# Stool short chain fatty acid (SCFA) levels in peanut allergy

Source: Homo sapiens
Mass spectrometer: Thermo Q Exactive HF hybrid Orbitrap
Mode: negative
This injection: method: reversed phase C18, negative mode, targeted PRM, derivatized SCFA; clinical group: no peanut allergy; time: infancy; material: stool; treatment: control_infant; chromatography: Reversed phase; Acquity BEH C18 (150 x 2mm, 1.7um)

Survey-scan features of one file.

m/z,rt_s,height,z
305.9180,430,8.1e3,-
221.8423,430,6.8e3,-
291.8839,430,6.7e3,-
221.0240,430,6.7e3,-
196.8848,430,6.2e3,-
235.9901,430,2.2e4,-
191.0193,430,6.9e3,-
235.8502,430,6.5e3,-
166.9261,430,1.2e4,-
285.0369,431,6.5e3,-
167.0706,431,6.2e3,-
369.0196,431,6.2e3,-
436.8776,431,5.8e3,-
180.0408,431,1.1e4,-
213.8728,431,8.4e3,-
243.0093,431,8.5e3,-
396.1797,431,1.1e4,-
318.8752,432,6.5e3,-
372.9026,432,5.8e3,-
224.9954,432,5.7e3,-
161.0023,432,5.7e3,-
168.8355,432,1.2e4,-
170.9867,432,9.6e3,-
200.9191,432,8.2e3,-
211.0028,432,5.8e3,-
185.0814,433,6.4e3,-
235.8613,433,2.2e4,-
297.0006,433,6.1e3,-
153.8677,433,1.1e4,-
174.9971,433,1.0e4,-
333.0019,433,5.8e3,-
317.0894,434,1.8e4,-
225.1072,434,6.9e3,-
177.0398,434,6.4e3,-
180.8125,434,5.7e3,-
177.8649,434,5.6e3,-
346.1240,434,1.5e4,-
259.0362,434,1.0e4,-
304.9175,435,1.3e4,-
188.9326,435,1.0e4,-
327.8595,435,5.7e3,-
182.9767,435,6.0e3,-
263.0351,435,5.7e3,-
170.9866,435,1.3e4,-
217.0127,435,7.0e3,-
317.8306,435,6.5e3,-
295.8819,435,6.3e3,-
235.9904,436,2.1e4,-
151.0392,436,8.1e3,-
293.1259,436,1.8e4,-
207.9840,436,7.7e3,-
199.0971,436,5.9e3,-
222.8990,436,6.2e3,-
190.9932,436,8.4e3,-
214.1446,437,6.9e3,-
366.0947,437,6.7e3,-
311.0164,437,6.6e3,-
376.1632,437,6.3e3,-
177.8441,437,5.7e3,-
182.0644,437,1.6e4,-
235.0553,438,9.6e3,-
171.9310,438,6.4e3,-
170.9867,438,1.3e4,-
364.9669,438,7.6e3,-
218.8535,438,6.2e3,-
179.0456,438,1.7e4,-
329.0742,438,1.3e4,-
362.9694,438,1.1e4,-
302.0552,439,1.6e4,-
288.9368,439,6.0e3,-
326.9888,439,7.5e3,-
259.9096,439,6.1e3,-
306.0499,440,1.3e4,-
190.9932,440,8.3e3,-
260.0444,440,1.5e4,-
159.9810,440,9.2e3,-
174.9974,440,8.8e3,-
215.0133,440,6.1e3,-
279.0100,440,5.6e3,-
235.8615,441,2.1e4,-
170.9868,441,1.4e4,-
158.0814,441,6.3e3,-
368.9995,441,5.7e3,-
250.0470,442,6.8e3,-
352.9882,442,6.4e3,-
207.0507,442,6.5e3,-
307.8564,442,6.4e3,-
168.9803,443,6.4e3,-
256.9856,443,5.7e3,-
207.9842,443,7.6e3,-
333.0020,443,6.0e3,-
296.1445,443,2.5e4,-
235.9904,443,2.1e4,-
172.8295,443,9.5e3,-
394.1737,444,6.3e3,-
260.9996,444,5.7e3,-
267.9089,444,9.4e3,-
305.0068,444,5.9e3,-
259.9339,445,7.8e3,-
287.0887,445,5.7e3,-
284.9807,445,5.6e3,-
218.9631,445,7.1e3,-
159.0655,445,6.0e3,-
240.9108,445,5.8e3,-
174.9970,445,9.0e3,-
209.9188,445,6.8e3,-
293.0060,445,5.7e3,-
431.0164,446,6.7e3,-
209.9210,446,5.8e3,-
235.8617,446,2.1e4,-
187.9413,446,8.2e3,-
340.0224,446,7.0e3,-
190.9932,447,1.0e4,-
157.0498,447,7.1e3,-
376.1630,447,7.2e3,-
201.0540,447,5.6e3,-
178.0251,448,1.5e4,-
233.0045,448,9.1e3,-
333.9384,448,8.0e3,-
363.0429,448,1.2e4,-
399.9202,448,9.2e3,-
299.0266,448,9.0e3,-
215.0133,448,6.5e3,-
337.8892,448,6.2e3,-
321.1921,448,2.8e4,-
235.9903,449,2.2e4,-
184.8949,449,7.0e3,-
335.0340,449,5.9e3,-
294.9861,450,8.4e3,-
153.0160,450,6.5e3,-
318.8751,450,5.8e3,-
256.8464,451,7.3e3,-
195.0041,451,6.9e3,-
307.8563,451,5.9e3,-
317.8305,451,5.9e3,-
286.0835,451,2.4e4,1
214.0484,451,6.5e3,-
194.0566,451,2.2e4,-
279.0099,451,6.1e3,-
170.9867,452,1.5e4,-
174.9967,452,1.2e4,-
252.9940,452,9.5e3,-
225.1071,452,6.2e3,-
164.9280,452,1.0e4,-
190.9928,452,1.0e4,-
348.9905,452,8.9e3,-
235.8618,452,2.1e4,-
221.0240,452,6.3e3,-
179.0343,453,8.7e3,-
209.9192,453,5.7e3,-
227.0110,453,1.0e4,-
222.9108,454,8.0e3,-
321.9039,455,7.0e3,-
168.9911,455,5.7e3,-
396.1316,455,1.4e4,-
196.8849,455,6.0e3,-
287.0887,455,5.8e3,-
190.9931,456,1.2e4,-
226.9004,456,7.9e3,-
212.9105,456,7.6e3,-
327.8595,456,5.8e3,-
168.9803,456,5.8e3,-
487.0837,456,6.3e3,-
499.1338,456,1.6e4,-
240.0447,457,1.0e4,-
262.9761,457,2.3e4,-
467.2655,457,1.2e4,-
233.0042,457,7.4e3,-
170.9867,457,1.5e4,-
295.0412,457,6.3e3,-
236.7588,458,7.2e3,-
215.0133,458,6.7e3,-
331.0026,458,6.5e3,-
355.8622,458,6.1e3,-
226.8975,458,6.1e3,-
297.0005,458,6.0e3,-
218.9631,458,6.0e3,-
214.0483,458,6.2e3,-
220.0725,458,3.0e4,-
190.9931,458,1.3e4,-
311.8521,458,5.8e3,-
201.0540,459,6.4e3,-
285.0369,459,6.3e3,-
251.8222,459,5.7e3,-
279.0099,459,6.3e3,-
344.0294,459,1.2e4,-
158.0814,459,5.9e3,-
189.1127,460,1.1e4,-
337.0794,460,8.4e3,-
164.9281,460,9.3e3,-
235.8636,460,1.2e4,-
235.8503,461,6.4e3,-
222.9834,461,5.9e3,-
314.8510,461,5.7e3,-
168.9911,461,5.6e3,-
300.9918,461,8.6e3,-
202.9969,461,6.3e3,-
235.9899,461,2.2e4,-
212.9978,462,7.4e3,-
153.0160,462,6.7e3,-
293.0060,462,5.9e3,-
385.1695,462,1.6e4,-
236.0021,462,6.3e3,-
295.0212,462,6.0e3,-
190.9931,462,1.3e4,-
318.8751,462,6.4e3,-
170.9867,463,1.4e4,-
337.1523,463,5.7e3,-
166.9260,463,1.0e4,-
230.9088,463,6.3e3,-
194.9054,463,7.4e3,-
333.0019,463,5.8e3,-
223.0281,464,2.8e4,-
242.0383,464,7.9e3,-
155.0117,464,7.4e3,-
224.0277,464,5.7e3,-
266.0785,464,2.1e4,-
288.0441,464,1.0e4,-
217.0126,464,6.4e3,-
435.1426,464,1.4e4,-
289.0415,464,6.2e3,-
174.9972,465,9.1e3,-
170.9866,465,1.5e4,-
259.0208,465,6.6e3,-
235.8615,465,2.1e4,-
288.9367,465,7.0e3,-
218.9631,465,6.0e3,-
230.9887,465,6.0e3,-
171.1020,465,1.3e4,-
370.8867,465,6.4e3,-
240.9903,465,6.2e3,-
324.0475,466,9.5e3,-
254.9170,466,6.2e3,-
329.0069,466,8.6e3,-
226.9001,466,7.0e3,-
222.9834,466,5.9e3,-
173.8285,466,2.5e4,-
459.1388,466,1.3e4,-
211.8305,466,7.1e3,-
421.1848,466,6.5e3,-
168.0295,466,9.6e3,-
177.0397,466,6.1e3,-
201.0540,467,7.5e3,-
202.9969,467,6.8e3,-
225.1071,467,5.9e3,-
264.9944,467,7.6e3,-
295.0412,468,7.2e3,-
213.8729,468,6.6e3,-
186.9818,468,6.2e3,-
287.9129,468,5.7e3,-
294.9819,468,1.5e4,-
317.8306,468,6.7e3,-
294.9861,468,6.5e3,-
235.9905,468,2.2e4,-
164.9281,468,1.0e4,-
285.0369,468,6.8e3,-
207.0507,469,5.9e3,-
208.9839,469,7.1e3,-
185.0225,469,6.4e3,-
151.0001,469,5.9e3,-
229.9371,469,5.8e3,-
291.8653,469,6.5e3,-
251.8222,469,6.0e3,-
170.9867,470,1.5e4,-
365.0245,470,6.0e3,-
175.9680,470,5.9e3,-
216.9926,470,5.7e3,-
297.0168,470,6.8e3,-
314.8743,470,6.3e3,-
155.0117,470,5.9e3,-
320.9039,471,6.5e3,-
164.8968,471,6.4e3,-
221.0240,471,5.8e3,-
235.8619,471,2.1e4,-
193.9262,471,9.2e3,-
174.9969,471,7.8e3,-
225.1071,471,7.2e3,-
236.0024,471,5.9e3,-
405.0009,471,5.8e3,-
321.9235,472,6.7e3,-
488.8291,472,6.3e3,-
331.9524,472,9.8e3,-
190.9932,472,1.4e4,-
329.9554,472,1.3e4,-
442.8945,472,8.6e3,-
226.9003,472,6.1e3,-
170.9867,473,1.8e4,-
445.0322,473,7.1e3,-
339.9840,473,6.7e3,-
365.0081,473,6.6e3,-
179.0707,473,6.3e3,-
293.0895,473,7.5e3,-
309.8703,473,6.2e3,-
297.0005,473,5.8e3,-
211.0025,473,5.8e3,-
153.0160,473,5.6e3,-
236.9790,474,1.0e4,-
247.0837,474,7.3e3,-
257.9191,474,5.8e3,-
182.9767,474,5.7e3,-
225.0154,474,8.0e3,-
320.9982,474,6.6e3,-
243.0092,475,5.7e3,-
190.9931,475,1.2e4,-
453.2865,475,7.9e3,-
314.8742,475,6.2e3,-
228.9904,475,7.2e3,-
300.8584,475,1.8e4,-
201.9057,475,1.1e4,-
223.0914,475,9.7e3,-
322.9978,475,8.4e3,-
237.9156,475,6.8e3,-
401.9119,475,6.2e3,-
328.9479,476,3.0e4,-
266.9479,476,2.9e4,-
298.8614,476,1.9e4,-
318.9190,476,1.2e4,-
256.9190,476,1.1e4,-
237.9447,476,2.2e4,-
201.0149,476,2.1e4,-
423.2757,476,1.3e4,-
358.8728,476,7.4e3,-
269.0256,476,6.5e3,-
321.9039,476,5.9e3,-
252.0126,476,1.4e4,-
322.0683,476,1.2e4,-
368.0738,476,1.1e4,-
278.0438,476,8.4e3,-
411.9408,476,7.6e3,-
300.9529,476,7.3e3,-
362.9413,476,6.9e3,-
190.9931,477,1.0e4,-
436.8774,477,6.2e3,-
367.0036,477,1.7e4,-
226.9005,477,6.6e3,-
338.0093,477,5.7e3,-
235.9903,477,2.2e4,-
236.0021,477,6.3e3,-
184.8952,478,6.1e3,-
383.0155,478,5.7e3,-
219.0049,478,5.8e3,-
230.9087,478,6.6e3,-
158.0814,478,5.7e3,-
243.0093,479,8.7e3,-
225.9155,479,7.2e3,-
224.9954,479,1.5e4,-
249.9639,479,7.0e3,-
235.8502,479,6.4e3,-
372.9023,479,6.0e3,-
293.0257,479,6.0e3,-
207.0247,479,9.4e3,-
288.9368,479,5.8e3,-
383.1538,479,1.9e4,-
215.1286,479,1.2e4,-
269.0256,479,6.0e3,-
248.0677,480,1.3e4,-
219.8624,480,9.0e3,-
331.0025,480,9.0e3,-
153.8677,480,8.4e3,-
377.0082,480,7.2e3,-
361.0133,480,7.1e3,-
191.0193,480,6.8e3,-
185.0813,480,6.4e3,-
233.0242,480,6.8e3,-
162.0301,480,5.7e3,-
229.1321,480,2.5e4,-
300.0991,481,2.7e4,-
320.8911,481,1.2e4,-
331.0225,481,1.7e4,-
248.9992,481,1.5e4,-
310.0015,481,1.2e4,-
152.9960,481,1.2e4,-
238.9946,481,2.2e4,-
264.9347,481,1.8e4,-
405.0007,481,1.6e4,-
313.0119,481,1.2e4,-
207.0081,481,8.7e3,-
272.9804,482,1.5e4,-
154.9178,482,1.2e4,-
264.0782,482,2.7e4,-
313.0320,482,2.1e4,-
207.0047,482,2.1e4,-
187.0382,482,1.6e4,-
446.9063,483,2.9e4,-
182.1007,483,2.9e4,-
334.0253,483,2.6e4,-
235.8604,483,2.4e4,-
220.9129,483,2.4e4,-
395.0349,483,2.2e4,-
307.0316,483,2.1e4,-
361.9982,483,2.1e4,-
263.1570,483,2.0e4,-
199.0020,483,1.6e4,-
364.1347,483,3.0e4,-
287.0161,483,2.4e4,-
403.1129,483,2.3e4,-
283.0211,483,2.3e4,-
363.0289,483,2.2e4,-
333.0348,483,1.9e4,-
435.1193,483,1.9e4,-
